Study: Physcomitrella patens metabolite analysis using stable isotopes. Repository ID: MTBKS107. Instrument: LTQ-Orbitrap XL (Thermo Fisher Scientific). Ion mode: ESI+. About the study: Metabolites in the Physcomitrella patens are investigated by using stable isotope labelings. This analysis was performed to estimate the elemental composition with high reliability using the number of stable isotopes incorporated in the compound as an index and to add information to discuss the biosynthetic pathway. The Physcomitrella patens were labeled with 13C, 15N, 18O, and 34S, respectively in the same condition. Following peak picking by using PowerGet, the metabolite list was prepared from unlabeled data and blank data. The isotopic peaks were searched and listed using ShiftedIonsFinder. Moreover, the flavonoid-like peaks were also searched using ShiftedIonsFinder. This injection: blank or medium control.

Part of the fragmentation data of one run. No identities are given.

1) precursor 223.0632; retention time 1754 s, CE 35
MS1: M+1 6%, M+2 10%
DOMINANT [> 50 %]	208.0951
MINOR [5–20 %]	182.9988; 207.2408; 210.1132

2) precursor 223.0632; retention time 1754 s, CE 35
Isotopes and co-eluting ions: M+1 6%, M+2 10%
DOMINANT [> 50 %]	209.0796
MINOR [5–20 %]	211.0480
TRACE [≤ 5 %]	184.0930; 207.1367

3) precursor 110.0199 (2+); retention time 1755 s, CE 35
DOMINANT [> 50 %]	89.6432
MAJOR [20–50 %]	98.4206

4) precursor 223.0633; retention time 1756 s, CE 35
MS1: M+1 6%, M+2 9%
DOMINANT [> 50 %]	207.0559
MINOR [5–20 %]	208.1188; 209.1085
TRACE [≤ 5 %]	183.0711

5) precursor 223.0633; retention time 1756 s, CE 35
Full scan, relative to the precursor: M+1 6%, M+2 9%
DOMINANT [> 50 %]	208.0939
MINOR [5–20 %]	183.0671; 207.2261; 210.0679

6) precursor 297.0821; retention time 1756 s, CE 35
DOMINANT [> 50 %]	281.0659
TRACE [≤ 5 %]	255.9617; 279.3551

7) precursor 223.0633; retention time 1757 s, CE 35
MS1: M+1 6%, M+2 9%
DOMINANT [> 50 %]	209.1088
MINOR [5–20 %]	211.0552
TRACE [≤ 5 %]	184.0123; 207.1418; 208.2460

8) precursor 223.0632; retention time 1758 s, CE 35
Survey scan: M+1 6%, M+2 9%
DOMINANT [> 50 %]	207.1006
MINOR [5–20 %]	208.1478; 209.1165
TRACE [≤ 5 %]	183.0561

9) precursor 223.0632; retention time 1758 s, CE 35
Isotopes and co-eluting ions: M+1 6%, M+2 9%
DOMINANT [> 50 %]	208.1199
MINOR [5–20 %]	182.9729; 207.0817; 210.0166

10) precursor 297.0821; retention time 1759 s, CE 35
DOMINANT [> 50 %]	281.0668
TRACE [≤ 5 %]	279.1829

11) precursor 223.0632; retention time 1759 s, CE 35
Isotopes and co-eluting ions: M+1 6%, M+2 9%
DOMINANT [> 50 %]	209.0404
MINOR [5–20 %]	211.0151
TRACE [≤ 5 %]	183.9506

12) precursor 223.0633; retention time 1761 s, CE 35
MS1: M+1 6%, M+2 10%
DOMINANT [> 50 %]	207.0721
MINOR [5–20 %]	208.0730; 209.1068
TRACE [≤ 5 %]	183.1243; 210.1384

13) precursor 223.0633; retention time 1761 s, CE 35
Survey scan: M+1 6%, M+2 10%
DOMINANT [> 50 %]	208.1047
MINOR [5–20 %]	183.0696; 207.2141; 210.0446

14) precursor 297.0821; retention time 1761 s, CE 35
DOMINANT [> 50 %]	281.0882
TRACE [≤ 5 %]	279.1556

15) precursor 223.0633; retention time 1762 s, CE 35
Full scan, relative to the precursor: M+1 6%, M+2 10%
DOMINANT [> 50 %]	209.0292
MINOR [5–20 %]	211.1276
TRACE [≤ 5 %]	184.0307; 207.1191

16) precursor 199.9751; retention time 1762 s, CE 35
DOMINANT [> 50 %]	158.9440
MINOR [5–20 %]	74.0684
TRACE [≤ 5 %]	100.0804; 176.8027

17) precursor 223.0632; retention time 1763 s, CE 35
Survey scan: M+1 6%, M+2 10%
DOMINANT [> 50 %]	207.1001
MAJOR [20–50 %]	208.1753
MINOR [5–20 %]	209.0732
TRACE [≤ 5 %]	183.0530

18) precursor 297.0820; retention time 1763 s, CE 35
DOMINANT [> 50 %]	281.0985
TRACE [≤ 5 %]	279.1417

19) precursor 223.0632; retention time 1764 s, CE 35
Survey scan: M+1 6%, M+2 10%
DOMINANT [> 50 %]	208.1410
MINOR [5–20 %]	183.0788; 207.0371; 209.9737

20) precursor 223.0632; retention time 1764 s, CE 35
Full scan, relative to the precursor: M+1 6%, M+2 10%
DOMINANT [> 50 %]	209.0513
MINOR [5–20 %]	211.1335
TRACE [≤ 5 %]	184.0535; 207.0593

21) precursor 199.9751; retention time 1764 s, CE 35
DOMINANT [> 50 %]	159.0493
MINOR [5–20 %]	74.1179
TRACE [≤ 5 %]	100.1047; 176.8023

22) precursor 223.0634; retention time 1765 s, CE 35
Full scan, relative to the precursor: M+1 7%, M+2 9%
DOMINANT [> 50 %]	207.0855
MINOR [5–20 %]	208.0754; 209.1181
TRACE [≤ 5 %]	183.0301

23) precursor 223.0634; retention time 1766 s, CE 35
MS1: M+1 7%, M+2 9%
DOMINANT [> 50 %]	208.0232
MINOR [5–20 %]	182.9690; 210.0531

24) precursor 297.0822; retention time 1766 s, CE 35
DOMINANT [> 50 %]	281.0865
TRACE [≤ 5 %]	279.2137

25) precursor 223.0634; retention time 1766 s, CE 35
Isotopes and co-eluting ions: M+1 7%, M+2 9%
DOMINANT [> 50 %]	209.0847
MINOR [5–20 %]	211.0624
TRACE [≤ 5 %]	184.0406

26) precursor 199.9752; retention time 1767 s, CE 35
DOMINANT [> 50 %]	159.0224
TRACE [≤ 5 %]	100.0543; 176.9025

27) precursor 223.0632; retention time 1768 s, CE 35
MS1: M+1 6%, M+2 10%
DOMINANT [> 50 %]	207.0891
MAJOR [20–50 %]	208.1018
MINOR [5–20 %]	209.0582
TRACE [≤ 5 %]	183.0769; 210.0244

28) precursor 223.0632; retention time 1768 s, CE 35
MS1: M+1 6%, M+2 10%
DOMINANT [> 50 %]	208.1149
MINOR [5–20 %]	182.9749; 207.2437; 210.0460

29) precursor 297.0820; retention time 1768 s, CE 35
DOMINANT [> 50 %]	281.0883

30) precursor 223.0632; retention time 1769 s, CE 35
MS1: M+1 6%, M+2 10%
DOMINANT [> 50 %]	209.0539
MINOR [5–20 %]	211.1484
TRACE [≤ 5 %]	184.0120

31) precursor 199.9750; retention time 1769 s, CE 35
DOMINANT [> 50 %]	158.9219
MINOR [5–20 %]	74.0563
TRACE [≤ 5 %]	100.1545; 176.8839

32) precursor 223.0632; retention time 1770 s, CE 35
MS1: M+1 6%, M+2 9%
DOMINANT [> 50 %]	207.0984
MINOR [5–20 %]	208.0924; 209.1158
TRACE [≤ 5 %]	182.9916

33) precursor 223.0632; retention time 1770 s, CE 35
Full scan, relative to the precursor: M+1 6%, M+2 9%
DOMINANT [> 50 %]	208.1427
MINOR [5–20 %]	183.0648; 207.0915; 209.9986

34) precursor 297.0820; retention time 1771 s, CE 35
DOMINANT [> 50 %]	281.0565
TRACE [≤ 5 %]	279.2581

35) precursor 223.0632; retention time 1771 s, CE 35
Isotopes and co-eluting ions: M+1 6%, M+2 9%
DOMINANT [> 50 %]	209.0591
MINOR [5–20 %]	211.1117
TRACE [≤ 5 %]	183.9660

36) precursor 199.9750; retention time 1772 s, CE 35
DOMINANT [> 50 %]	158.9329
TRACE [≤ 5 %]	100.1304; 176.9403

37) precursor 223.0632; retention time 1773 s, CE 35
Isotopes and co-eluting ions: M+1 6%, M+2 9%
DOMINANT [> 50 %]	207.1469
MINOR [5–20 %]	208.0921; 209.0680
TRACE [≤ 5 %]	182.9756; 210.1347

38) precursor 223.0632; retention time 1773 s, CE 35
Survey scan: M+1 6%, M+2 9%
DOMINANT [> 50 %]	208.0986
MINOR [5–20 %]	183.0616; 207.0460; 210.0329

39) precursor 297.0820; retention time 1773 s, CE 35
DOMINANT [> 50 %]	281.1201
TRACE [≤ 5 %]	279.2299

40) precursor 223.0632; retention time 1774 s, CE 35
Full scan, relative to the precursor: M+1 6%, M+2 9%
DOMINANT [> 50 %]	209.0572
MINOR [5–20 %]	211.1371
TRACE [≤ 5 %]	184.0876; 207.1496

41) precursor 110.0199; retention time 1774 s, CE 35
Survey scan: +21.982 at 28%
DOMINANT [> 50 %]	89.6296
MINOR [5–20 %]	98.4224

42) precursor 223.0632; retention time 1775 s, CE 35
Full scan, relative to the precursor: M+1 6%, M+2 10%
DOMINANT [> 50 %]	207.1156
MINOR [5–20 %]	208.0658; 209.0500
TRACE [≤ 5 %]	210.0712

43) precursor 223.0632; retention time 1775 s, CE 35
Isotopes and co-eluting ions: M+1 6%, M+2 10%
DOMINANT [> 50 %]	208.0884
MINOR [5–20 %]	183.0084; 207.0943; 210.1192

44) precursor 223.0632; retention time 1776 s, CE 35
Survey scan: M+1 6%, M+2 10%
DOMINANT [> 50 %]	209.0419
MINOR [5–20 %]	211.1307
TRACE [≤ 5 %]	183.9787; 207.0859

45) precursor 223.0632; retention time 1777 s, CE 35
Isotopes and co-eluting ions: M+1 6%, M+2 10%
DOMINANT [> 50 %]	207.1105
MINOR [5–20 %]	208.0921; 209.0777
TRACE [≤ 5 %]	183.1066; 210.0903

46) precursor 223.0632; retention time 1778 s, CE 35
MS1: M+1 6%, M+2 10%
DOMINANT [> 50 %]	208.1120
MINOR [5–20 %]	183.0274; 207.0975; 210.1069

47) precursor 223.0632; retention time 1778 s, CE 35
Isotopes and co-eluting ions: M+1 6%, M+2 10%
DOMINANT [> 50 %]	209.0772
MINOR [5–20 %]	211.0463
TRACE [≤ 5 %]	184.0208

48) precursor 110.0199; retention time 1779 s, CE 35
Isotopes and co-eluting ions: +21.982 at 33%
DOMINANT [> 50 %]	66.0825; 108.1046
MINOR [5–20 %]	68.9994

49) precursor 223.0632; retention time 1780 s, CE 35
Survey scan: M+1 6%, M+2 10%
DOMINANT [> 50 %]	207.1292
MINOR [5–20 %]	208.1174; 209.0903
TRACE [≤ 5 %]	183.0469

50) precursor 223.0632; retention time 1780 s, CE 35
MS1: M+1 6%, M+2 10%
DOMINANT [> 50 %]	208.0963
MINOR [5–20 %]	182.9950; 207.2179; 210.0263

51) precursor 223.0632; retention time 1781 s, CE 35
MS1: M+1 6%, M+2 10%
DOMINANT [> 50 %]	209.0958
MINOR [5–20 %]	211.0239
TRACE [≤ 5 %]	184.0212; 207.0371

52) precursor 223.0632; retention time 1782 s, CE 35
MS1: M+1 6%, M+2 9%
DOMINANT [> 50 %]	207.0535
MAJOR [20–50 %]	208.0618
MINOR [5–20 %]	209.0727
TRACE [≤ 5 %]	183.0885; 210.0091

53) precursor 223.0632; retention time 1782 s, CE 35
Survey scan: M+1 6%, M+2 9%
DOMINANT [> 50 %]	208.0098
MINOR [5–20 %]	182.9521; 210.0665

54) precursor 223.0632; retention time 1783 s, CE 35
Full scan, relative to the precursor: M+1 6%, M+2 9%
DOMINANT [> 50 %]	209.0779
MINOR [5–20 %]	211.0340
TRACE [≤ 5 %]	184.1145; 207.1708

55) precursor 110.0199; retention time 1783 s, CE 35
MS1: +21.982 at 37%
DOMINANT [> 50 %]	89.5954
MAJOR [20–50 %]	98.3672

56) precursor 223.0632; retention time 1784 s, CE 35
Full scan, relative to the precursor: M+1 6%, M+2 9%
DOMINANT [> 50 %]	207.0486
MAJOR [20–50 %]	208.0887
MINOR [5–20 %]	209.1001
TRACE [≤ 5 %]	183.0582; 210.0464

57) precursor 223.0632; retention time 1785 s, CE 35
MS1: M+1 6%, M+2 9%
DOMINANT [> 50 %]	208.1024
MINOR [5–20 %]	183.0267; 207.2285; 210.1258

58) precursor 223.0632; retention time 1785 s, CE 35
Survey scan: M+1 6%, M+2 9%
DOMINANT [> 50 %]	209.0575
MINOR [5–20 %]	211.1203
TRACE [≤ 5 %]	184.0599; 207.2622

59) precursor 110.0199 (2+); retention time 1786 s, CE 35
DOMINANT [> 50 %]	89.6294
MAJOR [20–50 %]	98.4450

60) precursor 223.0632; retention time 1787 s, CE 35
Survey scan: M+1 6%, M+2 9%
DOMINANT [> 50 %]	207.1179
MINOR [5–20 %]	208.1141; 209.0912
TRACE [≤ 5 %]	183.0057
